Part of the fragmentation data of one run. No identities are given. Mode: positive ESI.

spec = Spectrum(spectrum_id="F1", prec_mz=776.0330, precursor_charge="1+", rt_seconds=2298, m_z=np.array([428.9091,443.7750,470.7760,485.8760,512.9530,516.9310,544.9340,580.9141,607.9950,717.9540]), int=np.array([795,337,641,394,999,350,471,527,350,679]))

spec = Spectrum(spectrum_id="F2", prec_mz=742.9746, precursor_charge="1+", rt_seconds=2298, m_z=np.array([184.0941,411.7501,453.9741,468.9070,495.6890,496.0780,510.7700,511.1641,537.8660,619.8920]), int=np.array([839,510,262,194,278,346,441,188,999,974]))

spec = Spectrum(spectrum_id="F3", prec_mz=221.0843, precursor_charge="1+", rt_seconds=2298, m_z=np.array([57.0531,72.9710,75.0220,91.0701,93.0250,121.0430,139.0700,148.9610,177.0230,209.1980]), int=np.array([64,142,77,165,127,44,45,999,43,51]))

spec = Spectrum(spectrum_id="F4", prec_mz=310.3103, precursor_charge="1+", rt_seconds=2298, m_z=np.array([56.9450,58.9540,69.0250,81.0790,83.0400,95.0370,97.0150,101.1210,109.0130,123.0870]), int=np.array([389,611,226,196,269,214,360,999,200,232]))

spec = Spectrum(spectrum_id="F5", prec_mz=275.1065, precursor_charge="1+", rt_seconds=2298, m_z=np.array([56.9820,71.0950,95.0830,105.0620,109.0880,123.1190,149.1370,196.9710,201.0540,257.1620]), int=np.array([156,91,145,999,104,288,89,403,108,314]))

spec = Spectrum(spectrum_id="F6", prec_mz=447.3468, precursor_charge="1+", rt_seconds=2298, m_z=np.array([56.9500,73.0190,91.0250,149.0350,149.9680,167.0580,344.0531,360.2680,360.9661,362.1830]), int=np.array([421,390,315,999,300,420,304,333,433,374]))

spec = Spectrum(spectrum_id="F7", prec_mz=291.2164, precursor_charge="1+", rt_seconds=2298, m_z=np.array([81.0551,95.1230,105.0010,109.1040,120.9901,123.0390,197.0330,212.9670,233.0140,273.1770]), int=np.array([117,207,256,190,999,276,291,190,114,281]))

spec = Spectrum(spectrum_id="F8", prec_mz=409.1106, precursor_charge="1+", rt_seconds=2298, m_z=np.array([57.0390,68.9970,95.1071,143.0631,228.9660,270.8230,271.1380,278.9661,356.7231,391.4741]), int=np.array([285,424,563,374,999,660,353,256,299,351]))

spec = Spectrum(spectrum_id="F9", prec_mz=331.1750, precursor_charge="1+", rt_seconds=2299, m_z=np.array([71.0410,83.0300,84.9240,91.0120,95.1060,99.0240,108.0380,121.0610,148.9790,271.0750]), int=np.array([82,107,102,114,108,999,165,110,180,79]))

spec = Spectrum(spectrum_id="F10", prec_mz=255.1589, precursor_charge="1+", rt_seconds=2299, m_z=np.array([56.9390,68.9921,71.0081,83.0940,97.1110,109.1290,135.0080,142.0770,195.1470,198.9330]), int=np.array([999,709,434,553,385,427,350,355,341,313]))

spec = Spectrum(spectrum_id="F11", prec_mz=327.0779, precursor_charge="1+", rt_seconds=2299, m_z=np.array([57.0041,81.1060,91.0741,99.0130,110.9850,153.9630,221.1440,225.0700,234.0250,239.0661]), int=np.array([116,78,94,362,65,63,657,337,130,999]))

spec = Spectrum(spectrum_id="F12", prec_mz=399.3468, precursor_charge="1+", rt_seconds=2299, m_z=np.array([56.9650,87.9930,239.1670,249.1850,267.1530,277.1530,295.2040,356.7401,358.7220,372.8961]), int=np.array([632,463,456,938,964,999,686,592,716,878]))

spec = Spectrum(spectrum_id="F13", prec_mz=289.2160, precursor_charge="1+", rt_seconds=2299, m_z=np.array([56.9840,69.0700,85.0971,99.0330,121.0570,136.9940,163.2050,215.0850,229.0460,271.2650]), int=np.array([400,310,361,999,665,314,469,330,309,402]))

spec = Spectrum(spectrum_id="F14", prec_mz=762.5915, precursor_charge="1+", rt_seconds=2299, m_z=np.array([86.0460,184.1021,185.0511,186.0440]), int=np.array([37,999,273,113]))

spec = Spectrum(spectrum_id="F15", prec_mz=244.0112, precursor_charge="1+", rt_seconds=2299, m_z=np.array([54.9711,72.9520,83.0181,113.9211,130.0240,159.9260,188.2120,198.1161,216.0720,226.1220]), int=np.array([803,294,999,39,44,127,52,43,101,63]))

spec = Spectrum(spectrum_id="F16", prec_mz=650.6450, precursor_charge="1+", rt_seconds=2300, m_z=np.array([184.0680,264.2350,282.2400,424.9420,466.9480,508.8680,523.9120,551.0110,582.9380,632.7250]), int=np.array([231,999,229,293,321,478,440,511,237,275]))

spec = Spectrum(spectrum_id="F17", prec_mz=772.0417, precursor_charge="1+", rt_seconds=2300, m_z=np.array([148.9320,184.0210,221.0670,224.9230,239.0771,295.1140,299.0850,369.0790,489.8321,506.9260]), int=np.array([272,540,752,995,999,544,591,479,242,251]))

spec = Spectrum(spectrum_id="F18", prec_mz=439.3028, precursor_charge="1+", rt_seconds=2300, m_z=np.array([69.0361,80.9670,102.0001,121.0770,225.0120,327.1270,328.1481,379.3510,383.1631,421.1281]), int=np.array([29,34,113,42,30,994,30,146,999,72]))

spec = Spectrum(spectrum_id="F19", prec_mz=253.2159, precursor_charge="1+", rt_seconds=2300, m_z=np.array([56.9131,81.1030,95.0790,97.1180,98.9351,109.1330,123.0050,141.0920,179.0671,197.1000]), int=np.array([811,343,564,393,999,448,446,925,570,993]))

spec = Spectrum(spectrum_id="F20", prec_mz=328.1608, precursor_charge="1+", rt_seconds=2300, m_z=np.array([71.0621,73.0070,90.9291,98.8931,153.9951,221.0410,225.0040,234.0630,238.9111,293.0760]), int=np.array([55,52,67,201,101,789,405,83,999,52]))

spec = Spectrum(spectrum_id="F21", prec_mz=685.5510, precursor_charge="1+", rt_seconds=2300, m_z=np.array([72.9710,91.0730,183.9721,355.1660,356.1230,358.9890,359.9630,429.9580,430.2600,570.5390]), int=np.array([75,76,82,95,146,230,108,151,68,999]))

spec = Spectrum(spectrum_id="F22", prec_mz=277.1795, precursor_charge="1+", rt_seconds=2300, m_z=np.array([57.0250,59.9810,148.0020,164.9731,176.0140,180.1301,220.9740,222.1150,236.1051,260.0001]), int=np.array([999,883,276,429,237,586,230,742,594,237]))

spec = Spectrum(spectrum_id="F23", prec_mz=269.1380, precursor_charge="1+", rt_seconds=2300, m_z=np.array([57.0480,71.0810,99.0160,100.0700,103.0180,154.0380,158.0830,214.1001,228.0831,252.2011]), int=np.array([606,303,999,560,143,159,318,138,286,169]))

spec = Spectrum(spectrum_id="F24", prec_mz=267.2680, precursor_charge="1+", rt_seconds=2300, m_z=np.array([57.0010,69.0281,81.0300,95.0470,97.1120,99.0200,109.1120,123.0290,151.0700,249.1131]), int=np.array([999,188,144,166,154,182,243,255,142,141]))

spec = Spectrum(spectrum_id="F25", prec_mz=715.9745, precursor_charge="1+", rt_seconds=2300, m_z=np.array([356.8320,384.7600,426.8130,468.8560,483.8680,510.9350,514.9100,542.9531,578.9241,606.0090]), int=np.array([364,836,819,622,405,999,409,390,494,399]))

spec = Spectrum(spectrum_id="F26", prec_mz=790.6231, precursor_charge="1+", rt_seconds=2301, m_z=np.array([86.0480,184.0871,184.9980,186.0210,493.3290,508.5830,524.1860,607.5210,731.6200]), int=np.array([46,999,257,116,27,25,22,28,71]))

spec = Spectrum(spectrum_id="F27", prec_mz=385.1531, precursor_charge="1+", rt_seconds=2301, m_z=np.array([149.0370,221.0290,223.0670,225.0331,226.0550,227.0750,241.0090,298.9810,301.0240,358.8330]), int=np.array([171,170,266,440,203,999,346,223,345,573]))

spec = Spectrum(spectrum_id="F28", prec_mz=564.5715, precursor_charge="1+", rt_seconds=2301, m_z=np.array([70.9940,82.9911,84.9540,95.0861,111.0191,120.9000,193.1140,219.1401,251.2991,494.8911]), int=np.array([294,284,356,284,245,999,228,341,741,228]))

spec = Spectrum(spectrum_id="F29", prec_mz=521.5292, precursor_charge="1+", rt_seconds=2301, m_z=np.array([56.9040,70.9820,81.0280,83.0980,85.0600,97.0930,184.0500,184.9870,219.1211,237.1600]), int=np.array([255,372,241,323,303,389,999,239,267,240]))

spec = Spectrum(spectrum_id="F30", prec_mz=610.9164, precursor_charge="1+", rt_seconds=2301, m_z=np.array([284.9561,299.0410,300.1310,355.1400,356.0310,356.7471,399.7640,426.7320,468.9220,514.8200]), int=np.array([181,149,191,718,999,145,135,253,177,173]))

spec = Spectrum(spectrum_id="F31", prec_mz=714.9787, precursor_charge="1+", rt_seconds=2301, m_z=np.array([383.7460,425.8490,440.9180,467.8040,509.9211,513.8450,542.0180,563.8090,578.0080,605.0530]), int=np.array([908,562,260,607,999,489,191,361,562,324]))

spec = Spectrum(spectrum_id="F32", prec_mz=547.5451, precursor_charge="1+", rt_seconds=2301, m_z=np.array([69.0410,71.0611,83.0011,85.0770,97.0271,111.0530,120.9510,149.1000,251.2941,529.4980]), int=np.array([685,768,776,539,999,774,916,530,488,504]))

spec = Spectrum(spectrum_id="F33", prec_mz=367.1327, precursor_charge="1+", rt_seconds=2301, m_z=np.array([59.0110,73.9680,87.0330,88.0941,100.9910,116.9121,197.0860,198.1201,350.3290,353.9500]), int=np.array([139,92,73,73,999,90,510,711,165,64]))

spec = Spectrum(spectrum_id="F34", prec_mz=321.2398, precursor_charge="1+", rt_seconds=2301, m_z=np.array([69.0670,81.0410,83.1001,95.1250,97.0990,99.0040,109.1110,121.0540,149.0690,303.3210]), int=np.array([505,463,757,831,701,999,460,397,460,539]))

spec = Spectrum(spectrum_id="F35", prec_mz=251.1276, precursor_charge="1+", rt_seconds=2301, m_z=np.array([56.9460,58.9981,95.1080,98.9740,120.0170,133.1451,149.0081,153.1021,191.1250,233.0170]), int=np.array([140,999,125,309,99,47,288,71,67,89]))

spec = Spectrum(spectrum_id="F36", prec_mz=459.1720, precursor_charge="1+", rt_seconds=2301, m_z=np.array([148.9770,158.9510,167.0870,222.0970,225.0421,225.9080,239.1020,240.0990,300.0360,383.3430]), int=np.array([644,924,490,285,588,502,605,568,534,999]))

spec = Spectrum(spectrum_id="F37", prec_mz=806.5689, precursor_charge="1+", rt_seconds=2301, m_z=np.array([146.9160,184.0621,601.5981,623.5510,747.5350]), int=np.array([34,999,29,107,49]))

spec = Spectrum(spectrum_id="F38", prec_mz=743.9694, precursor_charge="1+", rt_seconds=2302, m_z=np.array([183.9730,412.6750,427.8290,454.8670,469.7450,496.8290,511.8880,538.8590,578.8810,620.8390]), int=np.array([195,222,277,326,313,518,999,823,200,945]))

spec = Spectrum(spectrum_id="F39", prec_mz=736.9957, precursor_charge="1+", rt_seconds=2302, m_z=np.array([384.7560,441.9221,468.7360,483.0580,510.8981,525.7380,552.6560,553.0280,658.9011,659.2080]), int=np.array([434,370,387,314,818,247,339,458,999,615]))

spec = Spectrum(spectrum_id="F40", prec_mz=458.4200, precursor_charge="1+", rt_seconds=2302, m_z=np.array([88.0300,95.0890,108.9710,127.0630,181.1710,199.0501,203.0620,308.2370,358.8581,440.3080]), int=np.array([291,128,129,917,253,373,396,999,135,127]))

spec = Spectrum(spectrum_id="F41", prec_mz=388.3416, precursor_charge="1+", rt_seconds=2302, m_z=np.array([57.0810,71.0460,73.0120,101.0320,111.0380,129.0060,146.9601,226.0100,285.1180,355.1030]), int=np.array([142,210,76,273,716,999,599,71,74,156]))

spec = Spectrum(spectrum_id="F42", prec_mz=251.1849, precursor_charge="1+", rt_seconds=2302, m_z=np.array([56.9641,58.9621,59.9291,99.0951,100.9890,149.9680,209.9991,224.0641,234.0430,235.0420]), int=np.array([752,745,630,373,571,495,450,498,999,899]))

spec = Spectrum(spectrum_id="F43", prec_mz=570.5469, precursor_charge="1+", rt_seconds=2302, m_z=np.array([66.9390,68.9870,70.9921,81.0910,85.1000,95.0551,121.1190,226.2450,273.3081,553.4850]), int=np.array([478,444,849,730,481,999,374,369,319,293]))

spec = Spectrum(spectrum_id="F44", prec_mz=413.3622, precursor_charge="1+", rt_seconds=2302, m_z=np.array([56.9140,71.0830,85.0360,111.0171,189.0910,301.0910,358.0451,385.7381,395.2321,413.3570]), int=np.array([128,110,56,127,78,306,102,72,72,999]))

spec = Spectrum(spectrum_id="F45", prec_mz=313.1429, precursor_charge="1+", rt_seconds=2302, m_z=np.array([54.9691,71.0040,80.9980,91.0061,92.0281,121.0700,139.1810,149.0220,203.0880,226.1480]), int=np.array([286,267,450,392,328,605,986,573,999,799]))

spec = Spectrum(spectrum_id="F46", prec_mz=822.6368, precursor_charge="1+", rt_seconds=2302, m_z=np.array([86.0731,162.9230,184.0121,185.1640,185.9800,537.2360,551.4400,641.6401,663.6770,765.6360]), int=np.array([87,27,999,32,25,28,26,195,23,187]))

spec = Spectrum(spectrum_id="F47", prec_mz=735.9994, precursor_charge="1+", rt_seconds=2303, m_z=np.array([184.0900,400.7501,467.9051,473.0220,507.9081,509.8631,513.3721,551.9060,580.7480,619.0460]), int=np.array([999,340,455,240,260,530,255,679,414,289]))

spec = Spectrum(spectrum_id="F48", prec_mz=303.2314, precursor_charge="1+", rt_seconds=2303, m_z=np.array([57.0020,81.1161,95.0520,99.0420,109.1380,121.0560,135.0980,163.1190,257.1900,285.1070]), int=np.array([515,907,999,877,552,992,951,788,625,982]))

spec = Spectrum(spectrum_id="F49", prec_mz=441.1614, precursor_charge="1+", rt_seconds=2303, m_z=np.array([98.9970,158.8990,265.2401,352.0911,356.6970,357.1800,370.8530,381.1311,385.2661]), int=np.array([999,53,29,351,86,28,24,37,32]))

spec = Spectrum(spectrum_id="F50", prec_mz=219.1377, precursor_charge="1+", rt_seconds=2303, m_z=np.array([44.9140,54.9810,58.9561,100.1190,101.0751,111.0600,112.0110,154.9870,156.0450,174.1220]), int=np.array([39,35,28,999,46,63,89,28,112,55]))

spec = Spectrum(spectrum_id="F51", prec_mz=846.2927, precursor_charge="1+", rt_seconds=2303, m_z=np.array([148.9740,167.1011,184.0750,221.0930,225.0980,239.0650,295.0120,299.0001,313.0870,787.4940]), int=np.array([206,484,307,531,692,999,456,716,171,147]))

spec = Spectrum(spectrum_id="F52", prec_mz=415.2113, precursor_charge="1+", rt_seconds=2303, m_z=np.array([71.0310,90.9920,99.0911,111.1040,119.0411,120.0670,129.0000,216.1380,345.9000,398.2731]), int=np.array([29,61,31,44,999,486,73,38,105,34]))

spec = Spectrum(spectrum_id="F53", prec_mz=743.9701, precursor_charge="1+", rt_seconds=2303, m_z=np.array([184.0630,286.2721,414.6790,456.8200,498.8851,513.7960,540.9600,580.9200,621.9011,622.9040]), int=np.array([392,999,131,161,242,228,246,63,85,318]))

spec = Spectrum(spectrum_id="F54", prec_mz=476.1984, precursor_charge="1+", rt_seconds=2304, m_z=np.array([88.0651,142.1060,149.0300,202.0211,224.9931,238.9520,296.1460,298.9180,299.8610,301.9951]), int=np.array([260,999,357,321,268,290,399,313,254,294]))

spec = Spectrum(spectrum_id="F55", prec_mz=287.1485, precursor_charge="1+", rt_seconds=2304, m_z=np.array([54.9310,69.0790,80.9590,95.0611,98.9660,111.0790,124.9450,148.9980,203.1020,269.3000]), int=np.array([433,870,343,324,999,741,360,334,402,529]))

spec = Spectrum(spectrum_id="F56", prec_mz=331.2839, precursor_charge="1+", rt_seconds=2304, m_z=np.array([56.9990,71.0070,85.0350,95.0350,98.9881,107.9981,123.0881,148.8940,228.9730,313.1591]), int=np.array([306,153,160,144,999,195,140,162,118,167]))

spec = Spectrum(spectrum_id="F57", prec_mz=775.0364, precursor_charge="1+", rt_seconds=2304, m_z=np.array([184.0560,314.3860,315.3141,383.6950,425.7560,509.8440,513.8940,578.0390,604.9481,714.8931]), int=np.array([80,476,999,56,89,101,54,51,82,66]))

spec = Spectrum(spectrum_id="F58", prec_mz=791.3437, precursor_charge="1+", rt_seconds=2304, m_z=np.array([86.0930,184.1120,185.0380,264.1850,314.3050,315.3141,651.6630,733.7340,774.5270,775.3240]), int=np.array([52,999,56,43,304,501,47,87,32,145]))

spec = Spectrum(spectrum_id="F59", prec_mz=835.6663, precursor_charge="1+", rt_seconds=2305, m_z=np.array([86.0561,125.0671,146.9400,184.0401,184.9671,630.6910,651.7451,652.6440,776.6490]), int=np.array([107,22,51,999,147,22,26,534,227]))

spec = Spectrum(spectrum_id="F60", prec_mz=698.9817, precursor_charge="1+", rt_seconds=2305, m_z=np.array([221.0721,222.0031,225.0231,226.0340,239.0960,295.0110,299.0700,300.1920,370.0131,635.0970]), int=np.array([881,425,868,511,999,642,476,579,454,439]))

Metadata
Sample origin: Homo sapiens
MS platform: Orbitrap Eclipse
Material: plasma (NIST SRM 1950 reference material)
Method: MS/MS in quadrupole linear ion trap
Project: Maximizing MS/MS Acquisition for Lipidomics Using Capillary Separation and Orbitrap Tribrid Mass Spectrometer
